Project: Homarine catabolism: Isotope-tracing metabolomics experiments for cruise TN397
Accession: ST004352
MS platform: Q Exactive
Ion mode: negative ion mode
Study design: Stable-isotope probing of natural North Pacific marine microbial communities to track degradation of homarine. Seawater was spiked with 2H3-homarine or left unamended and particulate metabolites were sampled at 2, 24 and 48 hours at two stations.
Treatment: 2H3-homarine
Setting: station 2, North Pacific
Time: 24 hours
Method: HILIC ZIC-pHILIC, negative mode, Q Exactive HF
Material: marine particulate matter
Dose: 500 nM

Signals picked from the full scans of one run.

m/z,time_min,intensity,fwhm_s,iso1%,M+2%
191.093,7.31,5.3e4,7,-,-
115.075,7.33,2.4e5,130,-,-
87.019,7.34,8.5e4,67,-,-
111.936,7.36,5.3e4,9,-,-
303.887,7.39,1.3e5,21,-,-
168.049,7.40,1.4e5,124,-,-
61.027,7.40,1.3e5,28,-,-
61.037,7.42,1.2e5,19,-,-
185.021,7.42,9.6e4,12,-,-
152.001,7.42,9.4e4,13,-,-
80.955,7.43,8.6e4,6,-,-
110.024,7.45,5.3e4,5,-,-
237.909,7.46,5.3e5,18,-,-
124.088,7.46,5.4e4,17,-,-
203.082,7.48,1.6e5,23,-,-
80.902,7.48,1.0e5,18,-,-
77.968,7.48,5.5e4,5,-,-
66.009,7.49,5.8e5,4,-,-
76.987,7.49,4.5e5,7,-,-
186.078,7.49,3.1e5,4,-,-
177.077,7.49,2.4e5,6,-,-
116.024,7.49,2.2e5,6,-,-
104.024,7.49,1.6e5,8,-,-
214.081,7.49,1.3e5,31,-,-
85.040,7.49,1.2e5,10,-,-
216.089,7.49,1.1e5,22,-,-
141.001,7.49,1.1e5,20,-,-
164.046,7.49,1.1e5,7,-,-
292.005,7.49,1.0e5,36,-,-
140.046,7.49,9.9e4,11,-,-
117.019,7.49,9.3e4,7,-,-
84.027,7.49,9.3e4,6,-,-
101.034,7.49,8.5e4,14,-,-
156.056,7.49,7.8e4,19,-,-
112.051,7.49,7.7e4,8,-,-
133.040,7.49,7.4e4,9,-,-
226.937,7.49,5.1e4,9,-,-
233.913,7.51,5.0e5,17,-,-
213.073,7.51,1.3e5,5,-,-
303.681,7.51,1.2e5,54,-,-
78.905,7.51,8.9e4,14,-,-
215.074,7.52,1.5e5,26,-,-
80.953,7.52,1.5e5,12,-,-
301.889,7.52,1.2e5,7,-,-
78.954,7.52,1.0e5,10,-,-
138.019,7.52,7.9e4,7,-,-
184.822,7.54,1.0e5,12,-,-
301.683,7.54,8.9e4,26,-,-
80.929,7.55,1.1e5,42,-,-
157.011,7.55,8.8e4,11,-,-
61.027,7.57,1.3e5,21,-,-
135.970,7.57,6.3e4,5,-,-
61.998,7.58,2.1e5,39,-,-
96.911,7.58,1.2e5,15,-,-
155.082,7.58,1.0e5,14,-,-
290.007,7.61,1.1e5,27,-,-
117.091,7.61,8.7e4,18,-,-
146.035,7.63,1.6e5,17,-,-
100.984,7.63,1.1e5,40,-,-
107.043,7.64,5.7e5,7,-,-
61.001,7.64,3.9e5,5,-,-
80.902,7.64,1.2e5,23,-,-
78.905,7.64,9.0e4,22,-,-
136.947,7.64,8.6e4,33,-,-
76.987,7.66,5.0e5,4,-,-
76.003,7.66,1.5e5,10,-,-
165.077,7.66,1.4e5,15,-,-
301.889,7.66,9.3e4,7,-,-
122.071,7.66,7.2e4,10,-,-
61.115,7.67,3.0e5,37,-,-
124.087,7.67,5.9e4,5,-,-
182.824,7.69,1.5e5,34,-,-
80.955,7.69,9.9e4,7,-,-
78.955,7.69,8.5e4,12,-,-
158.072,7.69,7.7e4,10,-,-
78.931,7.69,7.4e4,9,-,-
159.067,7.70,4.1e5,9,-,-
175.062,7.70,3.5e5,5,-,-
177.078,7.70,2.1e5,6,-,-
172.062,7.70,2.0e5,5,-,-
84.019,7.70,1.8e5,21,-,-
140.046,7.70,1.5e5,7,-,-
72.992,7.70,1.2e5,27,-,-
120.019,7.70,1.1e5,16,-,-
94.913,7.70,9.7e4,21,-,-
79.956,7.70,9.2e4,19,-,-
235.121,7.70,7.6e4,10,-,-
170.996,7.70,6.5e4,16,-,-
95.024,7.72,5.7e5,10,-,-
150.066,7.72,5.5e5,5,-,-
171.067,7.72,4.7e5,11,-,-
157.051,7.72,4.5e5,5,-,-
108.056,7.72,4.3e5,5,-,-
108.019,7.72,4.2e5,7,-,-
135.067,7.72,4.0e5,5,-,-
90.009,7.72,3.7e5,13,-,-
162.067,7.72,3.1e5,14,-,-
67.029,7.72,3.0e5,5,-,-
98.024,7.72,2.9e5,7,-,-
149.046,7.72,2.9e5,8,-,-
134.071,7.72,2.5e5,7,-,-
202.073,7.72,2.5e5,6,-,-
173.083,7.72,2.4e5,22,-,-
125.035,7.72,2.4e5,5,-,-
161.046,7.72,2.4e5,10,-,-
189.078,7.72,2.3e5,12,-,-
114.019,7.72,2.2e5,9,-,-
152.046,7.72,1.9e5,5,-,-
112.040,7.72,1.8e5,7,-,-
119.024,7.72,1.8e5,14,-,-
98.035,7.72,1.4e5,26,-,-
190.073,7.72,1.4e5,27,-,-
123.019,7.72,1.3e5,6,-,-
191.093,7.72,1.3e5,21,-,-
96.008,7.72,1.3e5,11,-,-
187.062,7.72,1.3e5,12,-,-
95.060,7.72,1.3e5,11,-,-
137.046,7.72,1.2e5,17,-,-
110.024,7.72,1.2e5,6,-,-
147.030,7.72,7.4e4,8,-,-
101.060,7.73,2.5e5,88,-,-
254.882,7.75,4.5e5,17,-,-
252.884,7.75,3.8e5,17,-,-
91.021,7.75,2.5e5,157,-,-
180.826,7.75,8.2e4,8,-,-
180.052,7.75,6.7e4,15,-,-
156.997,7.76,2.2e5,11,-,-
178.843,7.76,1.7e5,38,-,-
180.841,7.78,1.5e5,46,-,-
176.904,7.79,1.1e5,14,-,-
160.842,7.79,1.1e5,18,-,-
77.968,7.79,9.1e4,7,-,-
118.040,7.81,5.3e5,14,-,-
135.067,7.81,2.7e5,11,-,-
173.083,7.81,2.4e5,13,-,-
85.028,7.81,2.2e5,70,-,-
80.877,7.81,1.7e5,31,-,-
110.043,7.81,1.5e5,21,-,-
78.881,7.81,1.5e5,32,-,-
201.078,7.81,1.1e5,9,-,-
158.046,7.81,1.0e5,12,-,-
74.993,7.81,1.0e5,40,-,-
101.023,7.81,8.4e4,40,-,-
164.046,7.81,7.9e4,7,-,-
152.995,7.82,3.2e5,13,-,-
198.078,7.82,1.4e5,21,-,-
78.954,7.82,1.3e5,18,-,-
216.089,7.82,9.8e4,6,-,-
203.093,7.82,7.3e4,8,-,-
109.005,7.82,7.3e4,12,-,-
129.091,7.84,1.1e5,36,-,-
91.039,7.84,7.9e4,27,-,-
129.055,7.84,5.3e4,16,-,-
66.008,7.85,5.7e5,11,-,-
160.062,7.85,1.8e5,7,-,-
104.024,7.85,1.5e5,21,-,-
112.050,7.85,1.3e5,7,-,-
173.046,7.85,1.2e5,13,-,-
61.027,7.85,1.2e5,13,-,-
94.040,7.85,1.1e5,9,-,-
160.051,7.85,1.1e5,32,-,-
138.030,7.85,9.5e4,11,-,-
119.048,7.85,9.2e4,10,-,-
154.061,7.85,8.0e4,6,-,-
146.054,7.85,7.7e4,8,-,-
126.030,7.85,7.7e4,7,-,-
115.050,7.85,5.9e4,13,-,-
61.036,7.87,1.6e5,42,-,-
88.003,7.87,1.3e5,29,-,-
301.683,7.87,7.2e4,16,-,-
195.997,7.88,1.4e5,14,-,-
301.889,7.88,1.4e5,14,-,-
277.922,7.88,1.2e5,13,-,-
141.001,7.88,7.7e4,10,-,-
225.089,7.90,1.2e5,12,-,-
174.078,7.90,9.5e4,16,-,-
116.034,7.90,8.2e4,7,-,-
284.268,7.90,7.6e4,32,-,-
144.056,7.91,2.1e5,9,-,-
138.022,7.91,1.0e5,32,-,-
107.037,7.91,1.0e5,8,-,-
127.050,7.91,9.3e4,35,-,-
185.083,7.91,9.0e4,20,-,-
78.966,7.91,7.9e4,31,-,-
96.911,7.91,6.4e4,8,-,-
268.077,7.91,5.2e4,19,-,-
122.071,7.91,5.0e4,10,-,-
197.995,7.93,1.6e5,14,-,-
61.998,7.93,1.4e5,29,-,-
102.055,7.94,2.9e5,81,-,-
96.984,7.94,1.4e5,83,-,-
116.927,7.94,6.2e4,23,-,-
157.011,7.94,6.2e4,5,-,-
77.968,7.96,7.9e4,31,-,-
164.046,7.97,6.8e4,30,-,-
61.004,7.97,6.0e4,6,-,-
99.055,7.97,5.3e4,5,-,-
173.092,7.99,2.1e5,22,-,-
303.887,7.99,6.5e4,9,-,-
215.009,7.99,5.1e4,10,-,-
305.680,8.02,5.2e4,9,-,-
76.987,8.05,4.7e5,4,-,-
95.024,8.05,3.4e5,34,-,-
88.039,8.05,9.1e4,11,-,-
154.086,8.05,7.1e4,38,-,-
87.019,8.05,6.6e4,32,-,-
78.954,8.05,5.9e4,8,-,-
216.089,8.05,5.9e4,54,-,-
138.019,8.06,8.3e4,53,-,-
248.767,8.06,7.9e4,8,-,-
211.912,8.06,7.6e4,6,-,-
61.969,8.06,7.4e4,6,-,-
80.953,8.06,6.4e4,8,-,-
151.062,8.06,5.7e4,12,-,-
101.060,8.08,2.3e5,50,-,-
94.931,8.08,7.9e4,11,-,-
117.019,8.08,5.8e4,15,-,-
62.970,8.08,5.3e4,4,-,-
78.955,8.08,5.1e4,6,-,-
267.074,8.09,4.9e5,23,-,-
105.018,8.09,8.8e4,13,-,-
95.027,8.09,5.9e4,6,-,-
80.955,8.09,5.3e4,5,-,-
95.029,8.09,5.3e4,6,-,-
228.070,8.09,4.4e4,14,-,-
185.949,8.11,5.0e4,14,-,-
212.235,8.11,4.8e4,5,-,-
249.177,8.11,4.7e4,7,-,-
96.976,8.12,5.1e5,125,-,-
82.960,8.12,6.6e4,21,-,-
266.090,8.15,2.4e5,14,-,-
303.050,8.15,6.2e4,10,-,-
107.037,8.15,5.4e4,4,-,-
100.003,8.17,7.9e4,23,-,-
141.001,8.17,6.7e4,28,-,-
230.952,8.17,5.9e4,8,-,-
292.005,8.17,5.7e4,13,-,-
182.824,8.18,7.3e4,17,-,-
61.043,8.18,6.4e4,19,-,-
188.057,8.18,4.5e4,19,-,-
123.019,8.20,8.7e4,20,-,-
93.019,8.20,4.4e4,7,-,-
176.904,8.21,1.1e5,24,-,-
101.034,8.21,5.8e4,28,-,-
135.970,8.21,5.2e4,41,-,-
90.970,8.23,1.2e5,45,-,-
61.027,8.23,8.9e4,13,-,-
61.009,8.23,4.7e4,6,-,-
129.055,8.24,5.3e4,6,-,-
115.050,8.24,4.7e4,14,-,-
112.051,8.24,4.3e4,6,-,-
82.029,8.26,3.6e5,22,-,-
254.882,8.26,3.5e5,19,-,-
252.884,8.26,3.5e5,24,-,-
76.987,8.26,2.5e5,15,-,-
132.029,8.26,6.5e4,23,-,-
184.062,8.28,6.7e4,16,-,-
88.987,8.28,4.6e4,24,-,-
95.979,8.29,5.6e5,22,-,-
154.997,8.29,4.9e4,11,-,-
112.039,8.31,5.2e4,27,-,-
157.011,8.31,4.3e4,12,-,-
61.001,8.32,4.7e5,29,-,-
148.051,8.32,3.3e5,20,-,-
76.003,8.32,7.9e4,19,-,-
140.046,8.32,6.9e4,36,-,-
94.040,8.32,6.3e4,19,-,-
119.035,8.32,5.5e4,13,-,-
126.030,8.32,4.8e4,73,-,-
96.019,8.32,4.7e4,10,-,-
191.057,8.32,4.7e4,7,-,-
167.012,8.34,1.9e5,49,-,-
152.046,8.34,7.9e4,9,-,-
174.078,8.34,7.6e4,16,-,-
200.094,8.34,7.1e4,19,-,-
174.066,8.34,6.8e4,7,-,-
164.082,8.34,6.8e4,14,-,-
150.030,8.34,6.7e4,16,-,-
213.089,8.34,6.2e4,5,-,-
183.067,8.34,6.1e4,6,-,-
137.046,8.34,6.0e4,26,-,-
109.051,8.34,5.9e4,17,-,-
110.024,8.34,5.4e4,19,-,-
142.040,8.34,4.9e4,16,-,-
148.062,8.34,4.9e4,21,-,-
174.906,8.35,1.1e5,17,-,-
138.874,8.37,5.8e4,44,-,-
151.062,8.37,4.9e4,12,-,-
156.056,8.37,4.4e4,15,-,-
187.097,8.37,4.4e4,24,-,-
84.027,8.38,6.6e4,19,-,-
201.078,8.38,4.8e4,27,-,-
74.961,8.38,4.6e4,30,-,-
85.040,8.38,4.5e4,19,-,-
61.003,8.40,1.1e5,6,-,-
79.956,8.40,5.9e4,41,-,-
136.051,8.41,3.9e5,22,-,-
179.057,8.41,7.1e4,19,-,-
146.045,8.43,8.4e4,23,-,-
123.067,8.43,6.0e4,21,-,-
94.004,8.43,5.1e4,27,-,-
61.036,8.45,9.6e4,7,-,-
61.027,8.45,7.6e4,28,-,-
213.073,8.46,7.5e4,7,-,-
328.169,8.46,4.5e4,33,-,-
61.017,8.48,4.9e5,5,-,-
169.833,8.48,6.0e4,41,-,-
167.836,8.49,6.8e4,40,-,-
147.029,8.49,4.6e4,35,-,-
96.920,8.51,5.3e4,11,-,-
101.034,8.51,5.3e4,16,-,-
134.894,8.52,3.3e5,43,-,-
97.972,8.52,8.4e4,11,-,-
170.996,8.52,8.3e4,39,-,-
132.867,8.52,7.3e4,59,-,-
95.975,8.54,8.6e4,29,-,-
136.039,8.54,8.6e4,14,-,-
76.003,8.54,5.4e4,34,-,-
324.009,8.55,5.2e4,17,-,-
136.891,8.57,1.0e5,68,-,-
245.086,8.57,8.4e4,24,-,-
326.007,8.57,5.5e4,13,-,-
157.011,8.57,4.9e4,10,-,-
150.030,8.58,4.7e4,16,-,-
249.178,8.58,4.4e4,9,-,-
182.929,8.60,4.9e4,8,-,-
61.017,8.62,4.7e5,5,-,-
132.953,8.62,1.5e5,35,-,-
92.927,8.63,3.6e5,18,-,-
155.910,8.63,9.6e4,25,-,-
210.931,8.65,3.8e5,45,-,-
330.919,8.65,9.9e4,28,32,-
157.907,8.65,7.3e4,21,-,-
259.936,8.65,5.5e4,18,-,-
211.931,8.65,5.2e4,26,-,-
61.005,8.65,4.9e4,7,-,-
135.894,8.65,4.6e4,47,-,-
280.059,8.65,4.5e4,6,-,-
109.051,8.65,4.4e4,19,-,-
110.024,8.66,4.3e4,11,-,-
150.055,8.68,4.3e4,14,-,-
407.156,8.69,6.3e4,27,-,-
137.046,8.69,4.4e4,52,-,-
152.001,8.71,6.1e4,44,-,-
136.877,8.71,5.9e4,45,-,-
209.934,8.72,1.1e5,31,-,-
312.909,8.72,5.8e4,29,-,-
96.920,8.72,5.5e4,21,-,-
178.054,8.72,4.7e4,46,-,-
180.052,8.74,3.3e5,13,12,-
258.056,8.74,6.1e4,16,-,-
256.059,8.75,1.4e5,15,-,-
188.093,8.75,7.1e4,24,-,-
216.029,8.75,4.8e4,13,-,-
278.055,8.77,7.9e4,14,-,-
178.036,8.77,5.2e4,21,-,-
242.078,8.78,4.8e4,14,-,-
91.029,8.80,5.6e5,19,-,-
61.017,8.80,4.3e5,14,-,-
154.017,8.80,2.8e5,31,-,-
129.055,8.80,4.8e4,41,-,-
101.023,8.81,8.0e4,30,-,-
248.767,8.81,4.7e4,11,-,-
155.011,8.83,1.3e5,18,-,-
61.004,8.83,5.2e4,12,-,-
210.078,8.83,4.7e4,29,-,-
194.803,8.83,4.5e4,59,-,-
74.961,8.83,4.4e4,6,-,-
332.916,8.87,5.0e4,22,-,-
145.061,8.87,5.0e4,9,-,-
92.927,8.89,5.1e5,16,-,-
247.061,8.89,8.7e4,8,-,-
196.065,8.90,2.0e5,88,-,-
96.921,8.90,7.4e4,14,-,-
61.027,8.90,5.8e4,14,-,-
143.045,8.90,4.3e4,33,-,-
61.017,8.92,3.7e5,4,-,-
196.074,8.92,6.2e4,12,-,-
152.029,8.94,4.4e4,13,-,-
94.924,8.95,3.7e5,61,-,-
79.029,8.95,4.9e4,5,-,-
175.061,8.98,2.3e5,16,-,-
188.015,8.98,8.6e4,10,-,-
185.022,8.98,6.6e4,11,-,-
186.018,9.00,2.1e5,13,-,-
133.015,9.00,8.8e4,14,-,-
117.019,9.00,4.4e4,10,-,-
151.062,9.01,4.4e4,34,-,-
270.112,9.03,2.2e5,15,11,33
211.038,9.03,6.2e4,15,-,-
96.921,9.04,7.6e4,8,-,-
131.001,9.04,4.9e4,12,-,-
258.099,9.04,4.4e4,12,-,-
288.909,9.07,5.6e4,31,-,-
286.912,9.09,1.2e5,36,-,-
162.096,9.09,4.6e4,24,-,-
232.924,9.10,6.4e4,41,-,-
133.059,9.10,4.8e4,35,-,-
92.927,9.12,5.0e5,23,-,-
412.148,9.12,8.9e4,13,-,-
